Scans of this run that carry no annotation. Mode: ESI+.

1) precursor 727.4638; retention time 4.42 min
+++ (>50%)	313.1602, 394.2242, 412.2360, 483.2769
++ (10-50%)	72.0300, 157.1009, 185.0994, 295.1485, 384.2385, 395.2263, 413.2395, 416.2099, 484.2799
+ (<10%)	245.1634

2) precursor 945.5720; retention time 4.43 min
+++ (>50%)	945.5735
+ (<10%)	309.1639, 408.2379, 409.2439, 491.2827, 492.2857, 510.2947, 591.3548, 592.3580, 680.4110, 681.4153, 832.4876, 833.4874, 943.4728

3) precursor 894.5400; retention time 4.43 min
+++ (>50%)	894.5409
+ (<10%)	86.0484, 195.0619, 320.1445, 354.2260, 440.3033, 465.2641, 467.3173, 652.3328, 747.4692, 748.4689, 891.4664, 892.4332, 892.5190

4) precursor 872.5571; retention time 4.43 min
+++ (>50%)	320.1468, 327.2144, 440.3047
++ (10-50%)	86.0488, 321.1498, 328.2155, 441.3086, 553.3937
+ (<10%)	155.0470, 214.1193, 433.2381, 554.3994, 869.4714, 870.4658

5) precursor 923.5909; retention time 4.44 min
+++ (>50%)	309.1651, 408.2411, 491.2825, 509.2941, 590.3547, 679.4065
++ (10-50%)	281.1682, 492.2860, 510.2966, 591.3585, 608.3673, 609.3685, 680.4094, 921.5471

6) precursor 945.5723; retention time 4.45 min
+++ (>50%)	945.5728
+ (<10%)	352.2116, 393.2401, 451.2845, 491.2843, 492.2917, 510.2971, 534.3266, 590.3536, 591.3597, 633.3960, 680.4083, 832.4856, 833.4871

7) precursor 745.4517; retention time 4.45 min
+++ (>50%)	745.4521
+ (<10%)	308.1411, 394.2245, 412.2360, 483.2802, 534.3212, 545.3650, 546.3698, 636.3591, 688.4266, 689.4354

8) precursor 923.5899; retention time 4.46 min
+++ (>50%)	309.1651, 408.2399, 491.2830, 509.2932, 590.3546, 679.4046
++ (10-50%)	196.0684, 281.1685, 492.2859, 510.2964, 591.3587, 608.3657, 609.3685, 680.4091

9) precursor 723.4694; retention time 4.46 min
+++ (>50%)	325.1979, 438.2896
++ (10-50%)	86.0489, 173.0612, 297.2001, 326.2017, 439.2927
+ (<10%)	174.0642, 286.1597, 394.2246, 410.2947, 412.2352, 551.3778, 552.3823

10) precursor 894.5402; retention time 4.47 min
+++ (>50%)	894.5408
+ (<10%)	239.1522, 320.1451, 327.2156, 328.2194, 412.2374, 440.3058, 441.3073, 465.3383, 483.2769, 747.4685, 748.4615, 891.4941, 892.5287

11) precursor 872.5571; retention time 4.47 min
+++ (>50%)	327.2138, 440.3053
++ (10-50%)	86.0484, 320.1459, 328.2170, 441.3090, 553.3953
+ (<10%)	155.0476, 214.1195, 319.1601, 321.1487, 433.2374, 442.3107, 554.3997

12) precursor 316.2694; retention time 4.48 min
+++ (>50%)	81.0200, 95.0394, 109.0583
++ (10-50%)	67.0019, 93.0234, 97.0554, 105.0270, 107.0425, 123.0784, 133.0637, 141.0912, 147.0814, 155.1088, 161.0998

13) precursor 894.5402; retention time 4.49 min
+++ (>50%)	894.5395
+ (<10%)	239.1526, 320.1459, 327.2131, 328.2168, 352.2470, 440.3058, 441.3088, 465.3365, 483.2755, 578.4293, 747.4678, 748.4686, 892.5239

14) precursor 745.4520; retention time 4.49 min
+++ (>50%)	745.4518
+ (<10%)	86.0476, 95.9987, 195.0592, 338.2511, 394.2249, 412.2343, 483.2765, 545.3630, 596.3687, 636.3597, 688.4333, 742.4244, 743.4347

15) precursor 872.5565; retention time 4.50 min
+++ (>50%)	327.2133, 440.3049
++ (10-50%)	86.0487, 320.1455, 328.2167, 441.3079, 553.3954
+ (<10%)	155.0478, 214.1187, 321.1483, 412.3088, 433.2375, 442.3102, 554.3967

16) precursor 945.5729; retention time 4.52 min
+++ (>50%)	945.5734
+ (<10%)	320.1434, 440.3057, 491.2822, 492.2816, 517.3286, 591.3538, 602.4264, 630.4222, 680.4050, 832.4853, 833.4898, 942.5370, 943.5278

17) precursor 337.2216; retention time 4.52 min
+++ (>50%)	337.2216
+ (<10%)	150.0944, 180.0685, 194.0872, 195.0608, 199.0591, 213.0622, 227.1014, 259.1036, 294.0994, 309.2044, 311.2172, 335.1258, 335.1583

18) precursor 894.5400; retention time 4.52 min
+++ (>50%)	894.5402
+ (<10%)	86.0510, 239.1533, 320.1462, 352.2459, 353.2484, 440.3000, 441.3055, 465.3404, 578.4288, 584.3468, 747.4688, 748.4700, 892.5158

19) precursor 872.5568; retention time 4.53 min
+++ (>50%)	327.2137, 440.3053
++ (10-50%)	86.0485, 320.1456, 328.2173, 441.3097, 553.3949
+ (<10%)	155.0475, 214.1187, 321.1495, 325.1972, 433.2369, 438.2880, 554.3996

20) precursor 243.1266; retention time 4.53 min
+++ (>50%)	118.0255, 187.0583, 243.1280
++ (10-50%)	91.0071, 98.9316, 116.9445, 134.9581, 144.0444, 147.0561, 159.0564, 161.0384, 186.0574, 188.0616, 198.0590

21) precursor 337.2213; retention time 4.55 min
+++ (>50%)	337.2227
+ (<10%)	80.9849, 95.0043, 137.0226, 150.0930, 151.0395, 180.0734, 187.0463, 194.0880, 195.0612, 309.2002, 335.1313, 335.1602, 335.2214

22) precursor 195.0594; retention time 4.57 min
+++ (>50%)	138.0293
++ (10-50%)	110.0289, 123.0029, 195.0597
+ (<10%)	83.0117, 108.9970, 139.0322

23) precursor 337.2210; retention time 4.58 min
+++ (>50%)	337.2214
++ (10-50%)	80.9844, 152.1081
+ (<10%)	109.0583, 164.1107, 187.0509, 195.0591, 260.1007, 279.0893, 309.2021, 311.2144, 319.0794, 335.1025, 335.1281

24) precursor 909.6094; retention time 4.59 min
+++ (>50%)	182.0875, 295.1843, 394.2599, 477.3012, 495.3134, 576.3747, 665.4247
++ (10-50%)	395.2632, 478.3057, 496.3171, 577.3779, 594.3856, 666.4260, 778.5121

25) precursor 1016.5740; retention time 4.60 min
+++ (>50%)	1016.5754
+ (<10%)	295.1832, 309.1651, 320.1491, 408.2391, 477.3023, 491.2766, 576.3735, 588.3420, 590.3554, 665.4310, 679.4031, 1013.6144, 1014.6162

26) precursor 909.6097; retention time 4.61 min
+++ (>50%)	295.1843, 394.2602, 477.3022, 495.3138, 576.3749, 665.4255
++ (10-50%)	182.0880, 395.2631, 478.3054, 496.3170, 577.3785, 594.3865, 666.4285, 778.5123

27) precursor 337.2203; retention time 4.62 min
+++ (>50%)	337.2220
++ (10-50%)	80.9840, 152.1088, 195.0585, 311.2162, 335.1458
+ (<10%)	95.0032, 150.0928, 180.0715, 198.0580, 293.1115, 309.2029, 335.1208, 335.2086

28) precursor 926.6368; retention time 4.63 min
+++ (>50%)	325.1980, 377.1711, 438.2896, 665.4265
++ (10-50%)	295.1844, 378.1744, 394.2602, 439.2929, 477.3020, 495.3140, 551.3795, 576.3746, 594.3853, 778.5123

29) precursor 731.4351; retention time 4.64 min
+++ (>50%)	731.4360
++ (10-50%)	618.3474
+ (<10%)	195.0585, 324.1750, 437.2671, 459.2508, 505.2606, 506.2622, 520.3063, 572.3387, 600.3371, 619.3517, 620.3549, 728.4254

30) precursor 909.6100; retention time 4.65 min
+++ (>50%)	295.1844, 394.2607, 477.3023, 495.3143, 576.3748, 665.4258
++ (10-50%)	182.0880, 296.1886, 395.2631, 478.3046, 577.3775, 594.3863, 666.4290, 778.5125

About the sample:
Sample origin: Paenibacillus peoriae
Instrument: impact HD
Time: day 2
Extract: 50% methanol in water
Material: ground coffee culture extract
Study: Paenibacillus and Pseudomonas | coffee culture | MS POS
Tags: Coffee, Microbial culture
MassIVE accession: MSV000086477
